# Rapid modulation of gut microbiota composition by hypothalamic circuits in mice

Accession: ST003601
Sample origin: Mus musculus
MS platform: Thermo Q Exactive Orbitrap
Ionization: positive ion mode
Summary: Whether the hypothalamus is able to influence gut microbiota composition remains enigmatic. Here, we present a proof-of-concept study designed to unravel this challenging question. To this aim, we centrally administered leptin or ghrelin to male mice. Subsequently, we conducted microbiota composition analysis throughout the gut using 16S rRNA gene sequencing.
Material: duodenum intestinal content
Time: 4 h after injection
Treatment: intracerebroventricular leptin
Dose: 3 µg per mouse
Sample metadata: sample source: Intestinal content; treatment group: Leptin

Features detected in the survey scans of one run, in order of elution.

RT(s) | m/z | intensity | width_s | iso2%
882 | 377.221 | 5.7e4 | 16 | -
882 | 93.065 | 5.6e4 | 141 | -
882 | 176.128 | 5.3e4 | 128 | -
882 | 283.998 | 5.2e4 | 22 | -
882 | 86.024 | 4.8e4 | 83 | -
882 | 169.134 | 4.4e4 | 61 | -
882 | 164.107 | 4.3e4 | 83 | -
885 | 214.647 | 6.4e5 | 16 | -
885 | 184.004 | 8.5e4 | 29 | -
885 | 102.066 | 8.5e4 | 54 | -
888 | 428.286 | 1.2e6 | 16 | -
888 | 269.160 | 9.1e5 | 13 | -
888 | 83.063 | 4.9e5 | 58 | -
888 | 383.203 | 2.1e5 | 13 | -
888 | 389.250 | 1.5e5 | 13 | -
892 | 198.124 | 1.2e6 | 13 | -
892 | 137.046 | 1.2e6 | 29 | -
892 | 62.060 | 1.0e6 | 193 | -
892 | 79.990 | 6.9e5 | 32 | -
892 | 83.058 | 4.9e5 | 77 | -
892 | 160.097 | 3.5e5 | 80 | -
892 | 60.081 | 2.9e5 | 604 | -
892 | 385.255 | 2.5e5 | 16 | -
892 | 227.655 | 2.2e5 | 19 | -
892 | 454.302 | 1.9e5 | 16 | -
892 | 458.297 | 1.7e5 | 19 | -
892 | 440.219 | 1.2e5 | 13 | -
892 | 453.245 | 7.3e4 | 16 | -
892 | 274.042 | 5.5e4 | 25 | -
892 | 505.253 | 5.3e4 | 13 | -
892 | 102.128 | 4.5e4 | 138 | -
895 | 322.187 | 1.9e6 | 16 | -
895 | 331.234 | 7.4e5 | 16 | -
895 | 83.081 | 2.0e5 | 48 | -
895 | 356.192 | 2.0e5 | 13 | -
895 | 114.099 | 1.6e5 | 38 | -
895 | 127.032 | 1.3e5 | 215 | -
895 | 432.281 | 1.2e5 | 19 | -
895 | 423.234 | 1.0e5 | 25 | -
895 | 123.099 | 8.9e4 | 16 | -
895 | 192.123 | 7.5e4 | 45 | -
895 | 115.073 | 6.5e4 | 57 | -
895 | 81.064 | 5.8e4 | 308 | -
895 | 68.050 | 4.4e4 | 83 | -
898 | 100.076 | 1.6e6 | 29 | -
898 | 374.239 | 3.3e5 | 13 | -
898 | 365.218 | 2.7e5 | 13 | -
898 | 300.682 | 1.8e5 | 10 | -
898 | 395.229 | 1.8e5 | 13 | -
898 | 634.322 | 1.2e5 | 13 | -
898 | 225.123 | 9.9e4 | 16 | -
898 | 487.088 | 6.8e4 | 19 | -
898 | 179.118 | 4.6e4 | 83 | -
898 | 114.076 | 4.1e4 | 80 | -
898 | 154.990 | 4.0e4 | 35 | -
901 | 114.062 | 4.1e5 | 54 | -
901 | 304.022 | 2.8e5 | 26 | -
901 | 299.067 | 1.0e5 | 13 | -
901 | 171.076 | 1.0e5 | 131 | -
901 | 758.568 | 9.0e4 | 106 | -
901 | 457.240 | 8.7e4 | 29 | -
901 | 139.988 | 4.8e4 | 96 | -
901 | 95.056 | 4.7e4 | 38 | -
901 | 496.339 | 4.6e4 | 22 | -
904 | 144.982 | 1.2e6 | 154 | -
904 | 262.050 | 1.1e6 | 13 | -
904 | 133.028 | 4.9e5 | 13 | -
904 | 248.021 | 4.4e5 | 13 | -
904 | 169.061 | 4.3e5 | 35 | -
904 | 252.977 | 2.7e5 | 16 | -
904 | 180.087 | 1.6e5 | 16 | -
904 | 194.048 | 1.3e5 | 19 | -
904 | 482.272 | 1.0e5 | 13 | -
904 | 345.224 | 8.2e4 | 35 | -
904 | 219.134 | 5.8e4 | 45 | -
904 | 103.955 | 4.1e4 | 64 | -
907 | 123.055 | 9.9e5 | 61 | -
907 | 141.113 | 7.0e5 | 26 | -
907 | 186.136 | 5.9e5 | 13 | -
907 | 157.061 | 3.7e5 | 32 | -
907 | 371.265 | 2.3e5 | 13 | -
907 | 137.983 | 1.6e5 | 22 | -
907 | 322.212 | 1.6e5 | 13 | -
907 | 257.932 | 1.1e5 | 16 | -
907 | 234.947 | 6.4e4 | 22 | -
907 | 155.045 | 5.3e4 | 29 | -
907 | 115.050 | 4.7e4 | 160 | -
911 | 294.181 | 6.8e5 | 13 | -
911 | 227.114 | 4.5e5 | 16 | -
911 | 114.063 | 3.5e5 | 96 | -
911 | 197.103 | 2.1e5 | 16 | -
911 | 357.249 | 1.7e5 | 42 | -
911 | 192.136 | 1.3e5 | 13 | -
911 | 556.803 | 9.7e4 | 13 | -
911 | 133.080 | 5.6e4 | 109 | -
911 | 158.912 | 4.4e4 | 19 | -
911 | 179.129 | 4.3e4 | 45 | -
911 | 113.107 | 4.1e4 | 16 | -
914 | 74.096 | 1.7e6 | 83 | -
914 | 122.084 | 1.5e6 | 42 | -
914 | 91.058 | 1.1e6 | 13 | -
914 | 72.081 | 1.1e6 | 70 | -
914 | 361.198 | 1.0e6 | 13 | -
914 | 88.112 | 1.0e6 | 112 | -
914 | 86.096 | 1.0e6 | 13 | -
914 | 94.062 | 5.6e5 | 13 | -
914 | 600.371 | 4.2e5 | 13 | -
914 | 142.939 | 2.2e5 | 26 | -
914 | 345.249 | 2.0e5 | 13 | -
914 | 89.071 | 1.8e5 | 668 | -
914 | 150.077 | 1.7e5 | 35 | -
914 | 428.219 | 1.5e5 | 13 | -
914 | 77.091 | 1.1e5 | 32 | -
914 | 389.238 | 9.6e4 | 26 | -
914 | 75.057 | 9.1e4 | 29 | -
914 | 149.074 | 8.5e4 | 74 | -
914 | 92.110 | 7.3e4 | 35 | -
914 | 383.265 | 6.7e4 | 13 | -
914 | 114.128 | 5.2e4 | 29 | -
914 | 121.076 | 5.0e4 | 38 | -
914 | 471.292 | 4.6e4 | 13 | -
917 | 326.182 | 6.0e5 | 16 | -
917 | 183.965 | 1.1e5 | 29 | -
917 | 529.334 | 1.1e5 | 16 | -
917 | 397.219 | 9.8e4 | 16 | -
917 | 220.108 | 8.2e4 | 19 | -
917 | 416.192 | 6.5e4 | 16 | -
917 | 166.122 | 5.5e4 | 55 | -
917 | 164.921 | 4.8e4 | 45 | -
917 | 100.039 | 4.6e4 | 26 | -
920 | 240.170 | 4.8e5 | 16 | -
920 | 188.139 | 1.4e5 | 321 | -
920 | 114.099 | 1.2e5 | 19 | -
920 | 234.650 | 4.8e4 | 13 | -
920 | 87.055 | 4.2e4 | 71 | -
924 | 319.140 | 8.7e5 | 16 | -
924 | 184.108 | 1.9e5 | 16 | -
924 | 286.187 | 1.2e5 | 13 | -
924 | 398.240 | 1.1e5 | 19 | -
924 | 213.123 | 5.4e4 | 45 | -
927 | 189.135 | 1.4e5 | 13 | -
927 | 375.236 | 1.2e5 | 32 | -
927 | 200.103 | 5.3e4 | 180 | -
930 | 416.261 | 5.1e5 | 16 | -
930 | 505.280 | 3.2e5 | 16 | -
930 | 323.182 | 2.0e5 | 16 | -
930 | 413.214 | 1.6e5 | 13 | -
930 | 445.276 | 1.1e5 | 16 | -
930 | 499.250 | 8.4e4 | 19 | -
930 | 148.080 | 4.6e4 | 38 | -
930 | 127.050 | 4.4e4 | 148 | -
930 | 214.118 | 4.3e4 | 64 | -
933 | 317.218 | 1.7e6 | 13 | -
933 | 137.046 | 1.7e6 | 83 | -
933 | 361.244 | 7.8e5 | 13 | -
933 | 190.097 | 6.8e5 | 19 | -
933 | 347.229 | 4.5e5 | 13 | -
933 | 478.743 | 4.1e5 | 13 | -
933 | 401.160 | 2.5e5 | 13 | -
933 | 356.192 | 2.3e5 | 13 | -
933 | 389.696 | 1.6e5 | 13 | -
933 | 181.108 | 1.5e5 | 13 | -
933 | 389.250 | 1.5e5 | 13 | -
933 | 159.113 | 1.3e5 | 13 | -
933 | 114.034 | 1.3e5 | 29 | -
933 | 114.099 | 1.2e5 | 35 | -
933 | 312.166 | 9.7e4 | 19 | -
933 | 515.318 | 9.7e4 | 26 | -
933 | 282.179 | 8.2e4 | 13 | -
933 | 121.084 | 6.1e4 | 61 | -
933 | 199.975 | 4.2e4 | 48 | -
933 | 400.295 | 4.2e4 | 87 | -
936 | 333.192 | 1.5e5 | 13 | -
936 | 230.223 | 1.5e5 | 13 | -
936 | 442.277 | 6.8e4 | 16 | -
940 | 123.941 | 3.9e4 | 42 | -
943 | 383.203 | 4.9e5 | 16 | -
943 | 775.393 | 1.4e5 | 13 | -
943 | 357.224 | 1.3e5 | 10 | -
943 | 400.255 | 1.0e5 | 16 | -
943 | 444.281 | 7.6e4 | 51 | -
943 | 228.128 | 5.8e4 | 77 | -
943 | 468.293 | 5.7e4 | 29 | -
943 | 158.092 | 4.1e4 | 48 | -
946 | 584.340 | 3.0e5 | 13 | -
946 | 374.239 | 2.9e5 | 16 | -
946 | 258.181 | 1.2e5 | 13 | -
946 | 94.045 | 4.4e4 | 23 | -
949 | 255.145 | 1.7e6 | 13 | -
949 | 464.254 | 2.6e5 | 13 | -
949 | 345.224 | 1.5e5 | 13 | -
949 | 174.124 | 6.0e4 | 183 | -
949 | 209.946 | 5.9e4 | 35 | -
949 | 472.258 | 4.2e4 | 13 | -
953 | 74.096 | 1.5e6 | 29 | -
953 | 347.229 | 8.2e5 | 13 | -
953 | 151.035 | 5.8e5 | 58 | 14
953 | 492.242 | 4.1e5 | 29 | -
953 | 388.255 | 3.7e5 | 16 | -
953 | 83.063 | 3.5e5 | 35 | -
953 | 107.967 | 1.8e5 | 51 | -
953 | 165.051 | 1.6e5 | 55 | -
953 | 414.271 | 1.4e5 | 19 | -
953 | 371.240 | 1.3e5 | 23 | -
953 | 192.062 | 8.2e4 | 58 | -
953 | 90.977 | 6.6e4 | 45 | -
953 | 148.993 | 6.2e4 | 42 | -
953 | 389.239 | 5.5e4 | 13 | -
956 | 271.152 | 4.2e5 | 13 | -
956 | 418.266 | 2.2e5 | 16 | -
956 | 541.298 | 1.6e5 | 13 | -
956 | 435.234 | 5.8e4 | 22 | -
956 | 192.075 | 4.3e4 | 45 | -
959 | 72.081 | 5.1e5 | 42 | -
959 | 105.070 | 1.3e5 | 141 | -
959 | 443.224 | 1.2e5 | 16 | -
959 | 546.324 | 8.0e4 | 13 | -
962 | 259.086 | 1.6e6 | 13 | -
962 | 203.139 | 2.8e5 | 35 | -
962 | 229.155 | 1.2e5 | 16 | -
962 | 231.170 | 1.2e5 | 22 | -
962 | 217.155 | 9.8e4 | 29 | -
962 | 190.107 | 6.4e4 | 55 | -
962 | 210.112 | 6.4e4 | 29 | -
962 | 199.108 | 6.1e4 | 19 | -
962 | 197.128 | 4.5e4 | 39 | -
965 | 329.218 | 5.9e5 | 13 | -
965 | 359.228 | 4.1e5 | 13 | -
965 | 343.208 | 3.6e5 | 13 | -
965 | 294.217 | 3.0e5 | 16 | -
965 | 324.166 | 2.7e5 | 19 | -
965 | 375.234 | 2.0e5 | 16 | -
965 | 83.041 | 1.6e5 | 51 | -
965 | 148.080 | 4.8e4 | 32 | -
965 | 186.087 | 4.4e4 | 71 | -
969 | 118.079 | 1.5e6 | 16 | -
969 | 178.059 | 1.5e6 | 16 | -
969 | 164.085 | 7.4e5 | 13 | -
969 | 157.074 | 7.2e5 | 13 | -
969 | 331.208 | 4.4e5 | 13 | -
969 | 187.070 | 3.8e5 | 16 | -
969 | 164.091 | 2.1e5 | 16 | -
969 | 93.045 | 1.9e5 | 16 | -
969 | 269.135 | 1.8e5 | 13 | -
969 | 82.052 | 1.2e5 | 19 | -
969 | 256.001 | 1.1e5 | 19 | -
969 | 194.033 | 7.7e4 | 13 | -
969 | 224.051 | 6.3e4 | 13 | -
969 | 84.066 | 5.6e4 | 93 | -
969 | 440.225 | 4.6e4 | 13 | -
969 | 115.073 | 4.4e4 | 71 | -
972 | 111.055 | 6.8e5 | 35 | -
972 | 306.159 | 4.8e5 | 13 | -
972 | 317.218 | 3.8e5 | 13 | -
972 | 200.041 | 2.3e5 | 19 | -
972 | 118.066 | 2.0e5 | 22 | -
972 | 416.261 | 1.4e5 | 16 | -
972 | 156.066 | 9.9e4 | 13 | -
972 | 312.177 | 9.8e4 | 29 | -
972 | 222.149 | 6.3e4 | 51 | -
972 | 185.092 | 4.8e4 | 97 | -
972 | 126.102 | 4.2e4 | 45 | -
975 | 141.113 | 7.1e5 | 58 | -
975 | 123.055 | 6.9e5 | 45 | -
975 | 274.212 | 2.9e5 | 16 | -
975 | 409.244 | 2.0e5 | 13 | -
975 | 446.272 | 1.7e5 | 16 | -
975 | 249.145 | 1.1e5 | 26 | -
975 | 598.294 | 9.9e4 | 16 | -
975 | 497.282 | 8.2e4 | 22 | -
975 | 208.181 | 7.6e4 | 13 | -
975 | 209.052 | 6.6e4 | 22 | -
975 | 455.261 | 6.0e4 | 16 | -
975 | 138.066 | 5.1e4 | 68 | -
975 | 240.170 | 4.3e4 | 19 | -
975 | 404.250 | 4.2e4 | 26 | -
978 | 124.087 | 4.0e5 | 22 | -
978 | 349.190 | 1.5e5 | 13 | -
978 | 83.081 | 1.4e5 | 68 | -
978 | 343.234 | 8.4e4 | 38 | -
978 | 471.292 | 5.8e4 | 22 | -
978 | 489.303 | 5.8e4 | 13 | -
981 | 253.129 | 3.4e5 | 29 | -
981 | 315.202 | 3.4e5 | 16 | -
981 | 418.266 | 1.1e5 | 16 | -
981 | 457.277 | 1.1e5 | 16 | -
981 | 442.241 | 9.5e4 | 13 | -
981 | 286.176 | 7.8e4 | 16 | -
984 | 161.128 | 4.7e5 | 16 | -
984 | 883.475 | 1.5e5 | 19 | -
984 | 373.219 | 1.1e5 | 13 | -
988 | 175.144 | 1.6e6 | 16 | -
988 | 303.202 | 7.4e5 | 16 | -
988 | 144.982 | 7.2e5 | 13 | -
988 | 347.229 | 2.6e5 | 19 | -
988 | 399.198 | 7.6e4 | 13 | -
988 | 360.224 | 6.7e4 | 29 | -
988 | 260.096 | 5.7e4 | 16 | -
991 | 349.230 | 1.4e6 | 13 | -
991 | 176.117 | 9.5e5 | 13 | -
991 | 197.101 | 8.6e5 | 19 | -
991 | 141.113 | 5.9e5 | 23 | -
991 | 130.097 | 4.5e5 | 13 | -
991 | 489.114 | 2.7e5 | 19 | -
991 | 146.165 | 2.7e5 | 19 | -
991 | 158.092 | 2.5e5 | 13 | -
991 | 371.212 | 2.0e5 | 13 | -
991 | 184.124 | 1.8e5 | 13 | -
991 | 83.040 | 1.7e5 | 19 | -
991 | 444.282 | 1.5e5 | 13 | -
991 | 288.177 | 1.3e5 | 13 | -
991 | 212.139 | 1.3e5 | 19 | -
991 | 184.144 | 1.1e5 | 16 | -
991 | 275.043 | 9.0e4 | 16 | -
991 | 358.184 | 7.5e4 | 13 | -
991 | 207.109 | 6.6e4 | 13 | -
991 | 157.108 | 4.1e4 | 26 | -
991 | 267.171 | 4.1e4 | 35 | -
994 | 137.046 | 1.5e6 | 19 | -
994 | 79.990 | 9.2e5 | 64 | -
994 | 375.235 | 5.8e5 | 13 | -
994 | 511.292 | 2.0e5 | 16 | -
994 | 278.153 | 1.6e5 | 19 | -
994 | 206.165 | 9.5e4 | 13 | -
994 | 219.083 | 7.6e4 | 16 | -
997 | 274.187 | 1.4e6 | 23 | -
997 | 170.092 | 7.8e5 | 16 | -
997 | 361.198 | 4.6e5 | 16 | -
997 | 181.133 | 2.2e5 | 19 | -
997 | 241.129 | 2.0e5 | 13 | -
997 | 282.078 | 8.2e4 | 19 | -
997 | 191.139 | 7.4e4 | 16 | -
1001 | 260.171 | 7.5e5 | 19 | -
1001 | 257.124 | 6.3e5 | 16 | -
1001 | 246.181 | 5.2e5 | 16 | -
1001 | 338.182 | 1.8e5 | 16 | -
1004 | 199.131 | 6.3e4 | 16 | -
1004 | 575.224 | 5.8e4 | 16 | -
1004 | 372.224 | 5.3e4 | 13 | -
1004 | 123.941 | 5.2e4 | 13 | -
1007 | 317.218 | 2.2e5 | 13 | -
1007 | 298.151 | 1.5e5 | 16 | -
1007 | 374.239 | 5.9e4 | 19 | -
1007 | 209.946 | 5.1e4 | 16 | -
1010 | 294.217 | 7.4e5 | 13 | -
1010 | 570.324 | 4.9e5 | 16 | -
1010 | 333.213 | 3.8e5 | 16 | -
1010 | 347.228 | 3.1e5 | 19 | -
1010 | 333.192 | 1.9e5 | 16 | -
1010 | 186.124 | 8.7e4 | 16 | -
1014 | 289.187 | 9.8e5 | 13 | -
1014 | 214.647 | 6.4e5 | 19 | -
1014 | 242.642 | 3.5e5 | 16 | -
1014 | 83.041 | 1.5e5 | 48 | -
1014 | 83.081 | 1.4e5 | 23 | -
1014 | 167.081 | 1.3e5 | 16 | -
1014 | 459.292 | 1.2e5 | 13 | -
1014 | 373.219 | 1.1e5 | 19 | -
1014 | 414.245 | 7.0e4 | 23 | -
1017 | 357.249 | 1.8e6 | 16 | -
1017 | 74.096 | 1.8e6 | 55 | -
1017 | 272.171 | 1.3e6 | 13 | -
1017 | 137.103 | 6.9e5 | 13 | -
1017 | 129.102 | 5.7e5 | 19 | -
1017 | 187.180 | 4.0e5 | 13 | -
1017 | 146.165 | 3.7e5 | 19 | -
1017 | 343.208 | 3.0e5 | 23 | -
1017 | 154.124 | 3.0e5 | 13 | -
1017 | 169.094 | 2.9e5 | 19 | -
1017 | 288.666 | 2.3e5 | 16 | -
1017 | 114.071 | 2.3e5 | 19 | -
1017 | 191.077 | 2.3e5 | 19 | -
1017 | 347.203 | 1.7e5 | 13 | -
1017 | 347.137 | 1.5e5 | 13 | -
1017 | 247.037 | 1.4e5 | 16 | -
1017 | 209.103 | 1.4e5 | 19 | -
1017 | 183.113 | 1.1e5 | 16 | -
1017 | 81.043 | 1.0e5 | 154 | -
1017 | 576.325 | 9.1e4 | 16 | -
1017 | 312.178 | 8.9e4 | 23 | -
1017 | 112.076 | 5.9e4 | 32 | -
1017 | 341.218 | 4.8e4 | 16 | -
1017 | 92.037 | 4.7e4 | 32 | -
1017 | 192.123 | 4.6e4 | 84 | -
1020 | 84.081 | 8.0e5 | 42 | -
1020 | 141.113 | 7.3e5 | 90 | -
1020 | 79.990 | 7.3e5 | 42 | -
1020 | 136.048 | 6.3e5 | 64 | -
1020 | 438.234 | 3.2e5 | 13 | -
1020 | 94.062 | 3.1e5 | 16 | -
1020 | 462.267 | 3.1e5 | 13 | -
1020 | 375.234 | 2.9e5 | 13 | -
1020 | 386.239 | 1.1e5 | 13 | -
1020 | 87.044 | 1.1e5 | 29 | -
1020 | 399.144 | 1.1e5 | 13 | -
1020 | 199.180 | 1.0e5 | 19 | -
1020 | 120.102 | 1.0e5 | 768 | -
1020 | 152.022 | 9.6e4 | 29 | -
1020 | 123.100 | 8.9e4 | 74 | -
1020 | 120.095 | 7.7e4 | 55 | -
